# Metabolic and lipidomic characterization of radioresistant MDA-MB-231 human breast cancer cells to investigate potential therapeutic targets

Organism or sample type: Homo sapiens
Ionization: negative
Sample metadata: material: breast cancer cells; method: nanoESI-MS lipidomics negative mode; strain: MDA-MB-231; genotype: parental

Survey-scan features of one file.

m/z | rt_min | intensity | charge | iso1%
640.1 | 1.86 | 5.8e3 | 1 | 43
1064.5 | 1.86 | 3.9e3 | - | -
805.3 | 1.86 | 3.8e3 | - | -
1061.2 | 1.86 | 3.8e3 | 1 | 83
718.6 | 1.86 | 2.9e3 | - | -
1089.9 | 1.86 | 2.9e3 | - | -
575.7 | 1.86 | 2.6e3 | - | -
612.1 | 1.86 | 6.6e3 | - | -
578.3 | 1.86 | 5.9e3 | - | -
631.1 | 1.86 | 5.6e3 | - | -
833.5 | 1.86 | 5.1e3 | - | -
1067.2 | 1.86 | 4.3e3 | 1 | 85
579.1 | 1.86 | 3.8e3 | - | -
598.1 | 1.86 | 3.7e3 | - | -
861.8 | 1.86 | 3.5e3 | - | -
830.7 | 1.86 | 3.4e3 | - | -
539.9 | 1.86 | 3.0e3 | - | -
830.4 | 1.86 | 2.9e3 | - | -
1088.0 | 1.86 | 2.7e3 | - | -
523.1 | 1.86 | 2.6e3 | - | -
1090.2 | 1.86 | 2.5e3 | - | -
1034.3 | 1.86 | 2.3e3 | 1 | 93
784.3 | 1.86 | 6.4e3 | - | -
1066.8 | 1.86 | 5.5e3 | 1 | 68
567.1 | 1.86 | 5.2e3 | - | -
618.1 | 1.86 | 4.5e3 | - | -
718.6 | 1.86 | 4.2e3 | - | -
578.5 | 1.86 | 4.2e3 | - | -
834.2 | 1.86 | 4.1e3 | - | -
1040.6 | 1.86 | 3.5e3 | - | -
641.0 | 1.86 | 3.1e3 | - | -
1087.4 | 1.86 | 3.0e3 | - | -
811.3 | 1.86 | 2.9e3 | - | -
746.6 | 1.86 | 2.9e3 | - | -
816.4 | 1.86 | 2.7e3 | - | -
638.1 | 1.86 | 2.4e3 | - | -
861.4 | 1.86 | 2.3e3 | - | -
611.9 | 1.86 | 6.2e3 | - | -
831.7 | 1.86 | 4.8e3 | - | -
533.2 | 1.86 | 4.0e3 | - | -
831.0 | 1.86 | 3.8e3 | - | -
861.6 | 1.86 | 3.6e3 | - | -
864.6 | 1.86 | 3.2e3 | - | -
1034.7 | 1.86 | 2.8e3 | - | -
638.4 | 1.86 | 2.4e3 | - | -
1012.3 | 1.86 | 2.4e3 | - | -
1084.1 | 1.86 | 2.4e3 | 1 | 100
761.3 | 1.87 | 5.7e3 | - | -
612.6 | 1.87 | 5.0e3 | - | -
616.6 | 1.87 | 4.2e3 | - | -
593.3 | 1.87 | 4.0e3 | - | -
1063.5 | 1.87 | 3.8e3 | - | -
1038.4 | 1.87 | 3.3e3 | - | -
1038.6 | 1.87 | 3.3e3 | - | -
601.0 | 1.87 | 3.2e3 | - | -
1088.9 | 1.87 | 3.1e3 | - | -
638.0 | 1.87 | 2.5e3 | - | -
1060.1 | 1.87 | 2.4e3 | - | -
791.4 | 1.87 | 2.3e3 | - | -
558.6 | 1.87 | 5.7e3 | - | -
589.1 | 1.87 | 5.2e3 | - | -
580.7 | 1.87 | 3.8e3 | - | -
618.4 | 1.87 | 3.7e3 | - | -
550.4 | 1.87 | 3.7e3 | - | -
510.7 | 1.87 | 3.5e3 | - | -
863.8 | 1.87 | 3.4e3 | - | -
747.6 | 1.87 | 3.3e3 | - | -
1085.9 | 1.87 | 3.1e3 | - | -
811.9 | 1.87 | 2.8e3 | - | -
1042.4 | 1.87 | 2.3e3 | 1 | 65
885.6 | 1.87 | 6.5e3 | - | -
577.9 | 1.87 | 5.9e3 | - | -
580.0 | 1.87 | 4.0e3 | - | -
757.5 | 1.87 | 3.7e3 | - | -
889.6 | 1.87 | 2.7e3 | - | -
509.1 | 1.87 | 6.6e3 | - | -
534.0 | 1.87 | 3.7e3 | - | -
762.4 | 1.87 | 3.0e3 | - | -
790.4 | 1.88 | 4.6e3 | 1 | 44
607.5 | 1.88 | 4.1e3 | - | -
508.5 | 1.88 | 3.8e3 | - | -
569.2 | 1.88 | 3.6e3 | - | -
762.0 | 1.88 | 3.3e3 | - | -
589.7 | 1.88 | 2.7e3 | - | -
1111.5 | 1.88 | 2.7e3 | - | -
886.8 | 1.88 | 2.5e3 | - | -
552.3 | 1.88 | 4.0e3 | - | -
806.7 | 1.88 | 5.0e3 | - | -
595.7 | 1.88 | 3.8e3 | - | -
597.3 | 1.88 | 3.6e3 | 1 | 59
1061.5 | 1.88 | 3.5e3 | - | -
596.8 | 1.88 | 3.3e3 | - | -
593.3 | 1.88 | 3.3e3 | - | -
642.9 | 1.88 | 2.4e3 | - | -
789.5 | 1.88 | 5.4e3 | - | -
615.2 | 1.88 | 5.0e3 | - | -
632.1 | 1.88 | 4.5e3 | - | -
804.7 | 1.88 | 2.7e3 | - | -
641.4 | 1.88 | 2.5e3 | - | -
555.7 | 1.88 | 2.4e3 | - | -
761.1 | 1.89 | 6.2e3 | - | -
537.9 | 1.89 | 5.6e3 | - | -
580.4 | 1.89 | 4.5e3 | - | -
1086.6 | 1.89 | 3.1e3 | 1 | 72
1040.2 | 1.89 | 3.1e3 | - | -
556.2 | 1.89 | 3.0e3 | - | -
639.5 | 1.89 | 3.0e3 | - | -
590.8 | 1.89 | 2.9e3 | - | -
886.6 | 1.89 | 4.0e3 | - | -
634.2 | 1.89 | 3.8e3 | - | -
627.4 | 1.89 | 2.5e3 | - | -
749.5 | 1.89 | 2.5e3 | - | -
831.8 | 1.89 | 4.8e3 | - | -
557.4 | 1.89 | 4.6e3 | - | -
606.3 | 1.89 | 4.0e3 | - | -
656.4 | 1.89 | 2.7e3 | - | -
805.5 | 1.89 | 4.9e3 | - | -
538.9 | 1.89 | 4.6e3 | - | -
591.8 | 1.89 | 4.2e3 | - | -
549.3 | 1.89 | 3.8e3 | - | -
1081.3 | 1.89 | 2.9e3 | - | -
1063.9 | 1.89 | 2.7e3 | - | -
553.1 | 1.89 | 2.3e3 | - | -
784.7 | 1.89 | 6.2e3 | - | -
592.2 | 1.89 | 6.0e3 | - | -
805.9 | 1.89 | 3.2e3 | - | -
579.5 | 1.89 | 2.7e3 | - | -
732.2 | 1.89 | 2.6e3 | - | -
621.0 | 1.89 | 2.6e3 | - | -
883.6 | 1.89 | 2.4e3 | - | -
623.3 | 1.89 | 2.4e3 | - | -
568.3 | 1.90 | 6.3e3 | - | -
557.6 | 1.90 | 4.0e3 | - | -
633.3 | 1.90 | 4.0e3 | 1 | 62
887.6 | 1.90 | 3.9e3 | - | -
863.4 | 1.90 | 3.1e3 | - | -
551.4 | 1.90 | 3.0e3 | - | -
646.1 | 1.90 | 2.3e3 | - | -
831.9 | 1.90 | 5.7e3 | - | -
835.6 | 1.90 | 4.5e3 | - | -
812.4 | 1.90 | 2.9e3 | - | -
625.8 | 1.90 | 2.6e3 | - | -
523.2 | 1.90 | 2.3e3 | - | -
576.2 | 1.90 | 3.9e3 | - | -
626.2 | 1.90 | 3.8e3 | - | -
748.7 | 1.90 | 3.0e3 | - | -
804.4 | 1.90 | 2.8e3 | - | -
512.1 | 1.90 | 2.8e3 | - | -
404.2 | 1.90 | 2.7e3 | - | -
567.7 | 1.91 | 3.4e3 | - | -
510.5 | 1.91 | 2.9e3 | - | -
550.5 | 1.91 | 3.7e3 | - | -
625.8 | 1.91 | 2.7e3 | - | -
484.3 | 1.91 | 2.4e3 | - | -
818.4 | 1.91 | 3.4e3 | - | -
599.8 | 1.91 | 3.3e3 | - | -
637.0 | 1.91 | 3.1e3 | - | -
1040.8 | 1.91 | 3.0e3 | - | -
762.6 | 1.91 | 2.9e3 | - | -
622.1 | 1.91 | 2.4e3 | - | -
578.1 | 1.91 | 5.8e3 | - | -
614.0 | 1.91 | 5.4e3 | - | -
551.2 | 1.91 | 4.0e3 | - | -
832.8 | 1.91 | 3.7e3 | - | -
581.1 | 1.91 | 3.4e3 | - | -
838.4 | 1.91 | 2.9e3 | 1 | 48
629.7 | 1.91 | 2.6e3 | - | -
658.2 | 1.91 | 2.4e3 | - | -
1063.5 | 1.91 | 2.4e3 | - | -
595.2 | 1.92 | 6.3e3 | - | -
633.1 | 1.92 | 4.9e3 | - | -
1067.1 | 1.92 | 4.7e3 | - | -
630.4 | 1.92 | 4.1e3 | - | -
511.6 | 1.92 | 3.4e3 | - | -
600.1 | 1.92 | 3.3e3 | - | -
1034.3 | 1.92 | 3.0e3 | - | -
790.1 | 1.92 | 2.7e3 | - | -
577.5 | 1.92 | 2.6e3 | - | -
626.6 | 1.92 | 2.5e3 | - | -
889.7 | 1.92 | 2.3e3 | - | -
509.2 | 1.92 | 6.6e3 | - | -
609.7 | 1.92 | 5.7e3 | - | -
617.1 | 1.92 | 4.4e3 | - | -
635.0 | 1.92 | 3.4e3 | - | -
1090.5 | 1.92 | 2.5e3 | 1 | 65
862.6 | 1.92 | 2.4e3 | - | -
569.2 | 1.92 | 3.8e3 | - | -
618.4 | 1.92 | 3.5e3 | - | -
888.5 | 1.92 | 2.7e3 | - | -
548.8 | 1.92 | 2.6e3 | - | -
618.6 | 1.92 | 2.5e3 | - | -
747.6 | 1.93 | 4.0e3 | - | -
613.7 | 1.93 | 3.6e3 | - | -
507.1 | 1.93 | 3.1e3 | - | -
578.8 | 1.93 | 3.0e3 | - | -
623.6 | 1.93 | 2.6e3 | - | -
619.2 | 1.93 | 2.5e3 | - | -
558.2 | 1.93 | 5.4e3 | - | -
567.9 | 1.93 | 4.9e3 | - | -
783.5 | 1.93 | 4.2e3 | - | -
605.1 | 1.93 | 2.5e3 | - | -
648.5 | 1.93 | 2.5e3 | - | -
654.9 | 1.93 | 2.4e3 | - | -
808.4 | 1.93 | 6.3e3 | - | -
595.8 | 1.93 | 4.7e3 | - | -
666.2 | 1.93 | 3.4e3 | - | -
556.3 | 1.93 | 3.3e3 | - | -
722.6 | 1.93 | 2.4e3 | - | -
548.2 | 1.93 | 2.4e3 | - | -
757.6 | 1.93 | 5.4e3 | - | -
618.1 | 1.93 | 5.3e3 | - | -
553.3 | 1.93 | 3.2e3 | - | -
641.4 | 1.93 | 2.4e3 | - | -
811.8 | 1.93 | 2.4e3 | - | -
511.2 | 1.94 | 4.9e3 | - | -
581.3 | 1.94 | 4.0e3 | - | -
1063.7 | 1.94 | 3.1e3 | - | -
507.2 | 1.94 | 2.8e3 | - | -
635.9 | 1.94 | 2.6e3 | - | -
625.1 | 1.94 | 2.6e3 | - | -
1058.8 | 1.94 | 2.5e3 | - | -
606.2 | 1.94 | 4.9e3 | - | -
557.4 | 1.94 | 4.9e3 | - | -
835.6 | 1.94 | 4.5e3 | 1 | 73
1064.4 | 1.94 | 4.2e3 | - | -
575.9 | 1.94 | 3.8e3 | - | -
581.5 | 1.94 | 3.6e3 | - | -
614.9 | 1.94 | 3.4e3 | - | -
626.2 | 1.94 | 3.4e3 | - | -
533.2 | 1.94 | 3.4e3 | - | -
598.3 | 1.94 | 3.2e3 | - | -
605.8 | 1.94 | 2.7e3 | - | -
577.4 | 1.94 | 2.6e3 | - | -
552.5 | 1.94 | 2.5e3 | - | -
1035.2 | 1.94 | 2.4e3 | - | -
599.0 | 1.94 | 2.4e3 | - | -
784.0 | 1.94 | 6.3e3 | - | -
592.5 | 1.94 | 4.8e3 | - | -
642.0 | 1.94 | 4.2e3 | - | -
1039.0 | 1.94 | 3.9e3 | 1 | 85
818.5 | 1.94 | 3.6e3 | - | -
551.1 | 1.94 | 3.5e3 | - | -
1038.2 | 1.94 | 3.4e3 | - | -
549.3 | 1.94 | 3.3e3 | - | -
601.0 | 1.94 | 3.2e3 | - | -
634.0 | 1.94 | 3.0e3 | - | -
636.3 | 1.94 | 2.9e3 | - | -
1086.1 | 1.94 | 2.8e3 | - | -
1088.9 | 1.94 | 2.8e3 | - | -
1094.1 | 1.94 | 2.6e3 | 1 | 62
775.5 | 1.94 | 2.6e3 | - | -
1060.2 | 1.94 | 2.5e3 | 1 | 95
830.6 | 1.94 | 2.5e3 | - | -
1084.4 | 1.94 | 2.4e3 | - | -
628.5 | 1.94 | 2.3e3 | - | -
582.1 | 1.94 | 5.9e3 | - | -
806.1 | 1.94 | 4.9e3 | - | -
863.6 | 1.94 | 4.7e3 | 1 | 66
640.2 | 1.94 | 4.0e3 | - | -
639.5 | 1.94 | 3.4e3 | - | -
1060.8 | 1.94 | 2.8e3 | - | -
1070.3 | 1.94 | 2.6e3 | - | -
810.4 | 1.95 | 4.7e3 | - | -
614.2 | 1.95 | 4.3e3 | - | -
1065.9 | 1.95 | 4.1e3 | 1 | 106
748.6 | 1.95 | 4.1e3 | - | -
576.1 | 1.95 | 4.0e3 | - | -
762.2 | 1.95 | 3.6e3 | - | -
540.1 | 1.95 | 3.6e3 | 1 | 46
889.6 | 1.95 | 2.4e3 | - | -
656.1 | 1.95 | 2.4e3 | - | -
816.3 | 1.95 | 2.3e3 | - | -
592.2 | 1.95 | 5.2e3 | - | -
748.5 | 1.95 | 3.1e3 | - | -
635.4 | 1.95 | 3.1e3 | - | -
861.8 | 1.95 | 2.7e3 | - | -
1070.6 | 1.95 | 2.6e3 | - | -
1059.6 | 1.95 | 2.3e3 | 1 | 104
617.1 | 1.95 | 4.5e3 | - | -
810.7 | 1.95 | 3.3e3 | - | -
1039.1 | 1.95 | 2.9e3 | - | -
506.9 | 1.95 | 2.5e3 | - | -
1110.7 | 1.95 | 2.4e3 | - | -
535.8 | 1.95 | 5.9e3 | - | -
593.4 | 1.95 | 4.5e3 | - | -
864.6 | 1.95 | 2.7e3 | 1 | 56
644.2 | 1.95 | 2.4e3 | - | -
613.1 | 1.95 | 6.2e3 | - | -
806.7 | 1.95 | 5.5e3 | - | -
560.3 | 1.95 | 5.5e3 | - | -
589.2 | 1.95 | 4.5e3 | - | -
1066.5 | 1.95 | 3.9e3 | - | -
836.7 | 1.95 | 3.4e3 | - | -
819.5 | 1.95 | 2.7e3 | 1 | 54
618.9 | 1.95 | 2.4e3 | - | -
605.3 | 1.95 | 2.3e3 | - | -
509.2 | 1.96 | 5.9e3 | 1 | 52
886.7 | 1.96 | 4.7e3 | - | -
615.5 | 1.96 | 4.1e3 | - | -
558.3 | 1.96 | 5.9e3 | - | -
600.2 | 1.96 | 4.1e3 | - | -
598.2 | 1.96 | 2.9e3 | - | -
589.7 | 1.96 | 2.9e3 | - | -
844.4 | 1.96 | 2.4e3 | - | -
732.5 | 1.96 | 2.4e3 | - | -
633.1 | 1.96 | 4.7e3 | - | -
747.7 | 1.96 | 4.4e3 | - | -
833.6 | 1.96 | 4.3e3 | - | -
618.2 | 1.96 | 4.3e3 | - | -
805.4 | 1.96 | 4.2e3 | - | -
640.3 | 1.96 | 4.0e3 | - | -
579.2 | 1.96 | 3.6e3 | - | -
835.3 | 1.96 | 3.5e3 | - | -
1042.7 | 1.96 | 3.3e3 | 1 | 54
1069.5 | 1.96 | 2.9e3 | - | -
510.3 | 1.96 | 2.9e3 | - | -
863.3 | 1.96 | 2.7e3 | - | -
654.9 | 1.96 | 2.6e3 | - | -
634.5 | 1.96 | 2.6e3 | - | -
883.6 | 1.96 | 2.4e3 | - | -
616.3 | 1.96 | 6.5e3 | - | -
557.1 | 1.96 | 5.9e3 | - | -
613.4 | 1.96 | 5.7e3 | - | -
783.6 | 1.96 | 5.2e3 | - | -
552.4 | 1.96 | 3.3e3 | - | -
549.3 | 1.96 | 2.9e3 | - | -
1069.9 | 1.96 | 2.7e3 | - | -
885.6 | 1.97 | 6.1e3 | - | -
887.6 | 1.97 | 5.0e3 | - | -
837.1 | 1.97 | 2.4e3 | - | -
567.2 | 1.97 | 4.8e3 | - | -
831.9 | 1.97 | 4.3e3 | 1 | 70
790.4 | 1.97 | 4.2e3 | - | -
1066.2 | 1.97 | 4.1e3 | - | -
862.7 | 1.97 | 3.5e3 | - | -
595.7 | 1.97 | 3.4e3 | - | -
837.5 | 1.97 | 3.3e3 | - | -
641.1 | 1.97 | 3.2e3 | - | -
551.7 | 1.97 | 3.2e3 | - | -
762.3 | 1.97 | 3.0e3 | - | -
1085.4 | 1.97 | 2.8e3 | - | -
579.3 | 1.97 | 2.7e3 | - | -
816.5 | 1.97 | 2.6e3 | - | -
575.8 | 1.97 | 2.5e3 | - | -
637.1 | 1.97 | 2.4e3 | - | -
568.2 | 1.97 | 6.4e3 | 1 | 58
595.3 | 1.97 | 6.3e3 | - | -
789.4 | 1.97 | 5.5e3 | 1 | 80
809.9 | 1.97 | 4.9e3 | - | -
833.8 | 1.97 | 4.5e3 | - | -
805.7 | 1.97 | 3.9e3 | - | -
630.4 | 1.97 | 3.7e3 | - | -
1037.3 | 1.97 | 3.0e3 | - | -
775.7 | 1.97 | 2.4e3 | - | -
812.2 | 1.97 | 2.3e3 | 1 | 72
590.3 | 1.97 | 4.4e3 | - | -
607.6 | 1.97 | 4.2e3 | - | -
635.0 | 1.97 | 2.9e3 | - | -
757.2 | 1.97 | 2.6e3 | - | -
1062.7 | 1.97 | 2.5e3 | 1 | 102
1089.2 | 1.97 | 2.5e3 | - | -
538.2 | 1.98 | 5.6e3 | - | -
632.8 | 1.98 | 4.2e3 | - | -
627.0 | 1.98 | 2.5e3 | - | -
596.2 | 1.98 | 6.4e3 | - | -
784.0 | 1.98 | 5.8e3 | - | -
607.5 | 1.98 | 5.8e3 | - | -
758.4 | 1.98 | 5.6e3 | - | -
631.8 | 1.98 | 3.7e3 | - | -
590.5 | 1.98 | 3.4e3 | - | -
811.3 | 1.98 | 3.0e3 | - | -
818.6 | 1.98 | 2.7e3 | - | -
556.2 | 1.98 | 2.5e3 | - | -
601.2 | 1.98 | 2.5e3 | - | -
835.8 | 1.98 | 4.2e3 | 1 | 76
1067.8 | 1.98 | 3.7e3 | - | -
1087.6 | 1.98 | 3.2e3 | 1 | 90
750.6 | 1.98 | 3.0e3 | - | -
598.6 | 1.98 | 2.9e3 | - | -
748.7 | 1.98 | 2.8e3 | - | -
638.1 | 1.98 | 2.6e3 | - | -
811.5 | 1.98 | 2.6e3 | - | -
557.0 | 1.98 | 6.6e3 | - | -
761.5 | 1.98 | 5.8e3 | 1 | 43
632.2 | 1.98 | 4.4e3 | - | -
592.4 | 1.98 | 4.2e3 | - | -
832.4 | 1.98 | 3.8e3 | - | -
834.9 | 1.98 | 3.6e3 | - | -
1037.7 | 1.98 | 3.5e3 | 1 | 72
835.1 | 1.98 | 3.2e3 | - | -
512.2 | 1.98 | 2.8e3 | - | -
1086.2 | 1.98 | 2.8e3 | 1 | 101
619.3 | 1.98 | 2.8e3 | - | -
639.7 | 1.98 | 2.6e3 | - | -
1012.6 | 1.98 | 2.5e3 | - | -
812.6 | 1.98 | 2.4e3 | - | -
595.0 | 1.98 | 5.9e3 | - | -
596.5 | 1.98 | 5.4e3 | - | -
558.1 | 1.98 | 4.1e3 | - | -
810.9 | 1.98 | 3.6e3 | - | -
